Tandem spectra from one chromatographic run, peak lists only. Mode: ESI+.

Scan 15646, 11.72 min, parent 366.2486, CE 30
MZ = [50.032,60.429,69.449,108.651,115.872]
height = [86.81,90.45,88.60,83.85,100.00]

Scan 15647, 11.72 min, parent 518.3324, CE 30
MZ = [102.128,132.888,145.928,221.228,316.993,400.441,401.382]
height = [100.00,74.17,77.88,90.77,78.37,88.96,68.16]

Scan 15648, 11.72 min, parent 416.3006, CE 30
MZ = [88.112,94.977,95.945,100.043,121.101,348.084]
height = [100.00,34.28,29.00,37.94,32.23,35.67]

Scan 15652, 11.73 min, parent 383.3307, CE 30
MZ = [75.083,88.112,346.711,383.331]
height = [20.87,22.95,24.82,100.00]

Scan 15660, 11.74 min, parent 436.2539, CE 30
MZ = [73.007,77.039,130.001,149.023,167.034,396.450]
height = [15.28,15.92,13.12,100.00,22.13,14.77]

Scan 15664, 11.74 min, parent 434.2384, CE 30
MZ = [57.070,69.070,83.085,88.112,97.101,248.058]
height = [81.49,53.52,49.95,100.00,74.71,50.98]

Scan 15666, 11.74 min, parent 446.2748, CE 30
MZ = [88.112,114.946,138.991,218.220]
height = [100.00,24.06,25.20,24.82]

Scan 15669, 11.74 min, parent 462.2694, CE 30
MZ = [78.987,82.945,88.112]
height = [32.96,37.92,100.00]

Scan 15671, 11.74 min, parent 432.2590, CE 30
MZ = [61.288,88.112,116.726]
height = [21.77,100.00,22.00]

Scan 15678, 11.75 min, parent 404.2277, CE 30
MZ = [55.017,88.112,99.044,380.293]
height = [39.62,100.00,49.85,45.85]

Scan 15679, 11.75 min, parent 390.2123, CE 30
MZ = [71.085,122.867,122.878,149.023,167.034,245.077]
height = [10.16,9.43,10.77,100.00,18.66,9.63]

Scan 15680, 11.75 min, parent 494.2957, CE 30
MZ = [55.256,57.218,59.060,63.432,63.588,115.313,347.501,457.902]
height = [84.13,97.56,95.51,98.88,100.00,83.11,89.06,88.38]

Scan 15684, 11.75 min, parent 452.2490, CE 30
MZ = [67.499,113.713,133.087,180.312,203.638,212.252,375.836]
height = [80.18,87.99,93.12,89.31,100.00,83.20,87.84]

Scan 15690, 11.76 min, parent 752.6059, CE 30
MZ = [184.073]
height = [100.00]

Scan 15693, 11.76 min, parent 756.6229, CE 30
MZ = [184.073,185.077,186.078]
height = [100.00,31.74,22.68]

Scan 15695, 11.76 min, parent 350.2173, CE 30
MZ = [56.012,85.080,123.080,311.043]
height = [85.40,100.00,84.13,83.35]

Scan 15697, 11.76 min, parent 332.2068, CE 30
MZ = [88.112,90.985,97.559,162.232,323.847]
height = [100.00,44.17,46.90,39.33,43.68]

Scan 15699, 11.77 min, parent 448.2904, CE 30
MZ = [53.750,64.950,70.264,88.112,142.836,186.460,336.454]
height = [26.49,30.93,25.32,100.00,24.21,26.78,32.69]

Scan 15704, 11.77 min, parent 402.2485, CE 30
MZ = [87.030,88.112,102.127,142.071,182.163]
height = [72.66,100.00,58.89,52.25,46.73]

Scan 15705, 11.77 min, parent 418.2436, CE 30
MZ = [54.804,67.622,79.283,88.112,120.858,126.261,128.550,330.249]
height = [62.55,69.82,66.31,100.00,61.57,73.24,73.14,68.85]

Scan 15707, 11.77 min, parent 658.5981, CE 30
MZ = [89.060,133.086,208.961,515.704]
height = [100.00,83.50,21.86,22.44]

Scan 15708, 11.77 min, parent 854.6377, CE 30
MZ = [184.073,185.805,404.785,405.897,796.581]
height = [100.00,4.15,4.12,4.82,7.57]

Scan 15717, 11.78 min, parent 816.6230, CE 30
MZ = [146.389,184.074,292.616,555.545]
height = [23.77,100.00,24.28,20.26]

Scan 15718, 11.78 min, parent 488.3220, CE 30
MZ = [68.504,75.477,116.436,122.877,148.263,187.649,240.380,358.765]
height = [79.83,82.42,81.05,77.25,78.61,71.83,100.00,82.96]

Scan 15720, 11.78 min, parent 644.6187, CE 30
MZ = [89.060,125.837,133.086,166.863,231.917,239.179,440.943,560.494]
height = [85.64,45.34,100.00,46.24,42.24,46.85,39.94,45.07]

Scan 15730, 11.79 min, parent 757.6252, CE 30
MZ = [184.073,185.076,186.078,187.081]
height = [100.00,19.03,20.67,5.03]

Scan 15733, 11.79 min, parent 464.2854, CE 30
MZ = [74.611,114.769,217.710,269.850,280.158]
height = [90.92,92.09,95.51,100.00,86.52]

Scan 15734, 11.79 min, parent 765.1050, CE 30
MZ = [86.096,146.982,184.073,185.077,464.315,511.389,570.552,571.553,592.526,593.536,716.520]
height = [9.58,20.29,100.00,5.74,4.54,9.65,7.55,4.22,10.77,4.00,9.44]

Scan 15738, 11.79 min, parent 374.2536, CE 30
MZ = [52.939,57.913,88.112,104.044,143.963]
height = [53.03,52.98,100.00,60.50,60.35]

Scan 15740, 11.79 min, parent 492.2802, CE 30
MZ = [69.897,70.925,73.925,83.994,222.953,261.821,450.472]
height = [70.07,71.44,71.09,72.71,70.02,100.00,94.73]

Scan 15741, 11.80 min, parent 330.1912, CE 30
MZ = [62.536,77.836,78.522,86.024,112.566,135.876]
height = [92.82,81.59,100.00,93.36,85.99,88.38]

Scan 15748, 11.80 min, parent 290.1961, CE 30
MZ = [57.082,62.065,62.159,65.566,76.869,82.215,169.086,222.506]
height = [40.62,36.99,41.50,41.85,37.13,36.01,100.00,38.45]

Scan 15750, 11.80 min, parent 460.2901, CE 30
MZ = [58.106,62.628,88.358,97.213,211.231,253.291]
height = [80.18,82.62,80.37,88.09,82.42,100.00]

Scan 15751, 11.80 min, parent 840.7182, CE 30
MZ = [98.020,184.073,353.816,357.728,526.928,595.019]
height = [24.34,100.00,20.02,20.48,22.11,21.08]

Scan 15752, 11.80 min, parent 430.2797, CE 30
MZ = [146.067,250.818,329.061,398.992]
height = [86.23,82.03,100.00,86.87]

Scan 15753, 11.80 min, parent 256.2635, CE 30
MZ = [53.498,222.399,256.264]
height = [18.42,19.91,100.00]

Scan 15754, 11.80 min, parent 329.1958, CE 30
MZ = [51.834,65.365,97.236]
height = [100.00,87.60,90.72]

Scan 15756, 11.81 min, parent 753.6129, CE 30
MZ = [184.073]
height = [100.00]

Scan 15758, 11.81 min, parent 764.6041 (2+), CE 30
MZ = [184.073,511.389,570.548,592.530,716.521,717.524,753.610,775.596,776.605]
height = [100.00,10.46,7.01,16.09,14.81,4.70,6.74,21.33,6.80]

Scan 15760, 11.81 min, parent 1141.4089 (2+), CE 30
MZ = [184.052,184.073,185.077,464.315,511.386,570.549,592.531,593.534,716.521,717.527,753.608,754.614,775.596,776.602]
height = [4.10,100.00,5.04,5.78,11.93,7.23,17.77,6.78,17.21,7.61,10.24,5.38,26.86,14.44]

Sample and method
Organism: Caenorhabditis elegans
Mass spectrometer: Thermo Orbitrap ID-X Tribrid
This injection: material: whole worms (day 1 adults); time: day 1 adult; medium: NGM plates with OP50, 51 mM NaCl; genotype: osm-8(dr170) mutant; method: positive mode lipidomics, C18; chromatography: Reversed phase; Thermo Accucore Vanquish C18+ UHPLC (100 x 2.1mm, 1.5um)
Project: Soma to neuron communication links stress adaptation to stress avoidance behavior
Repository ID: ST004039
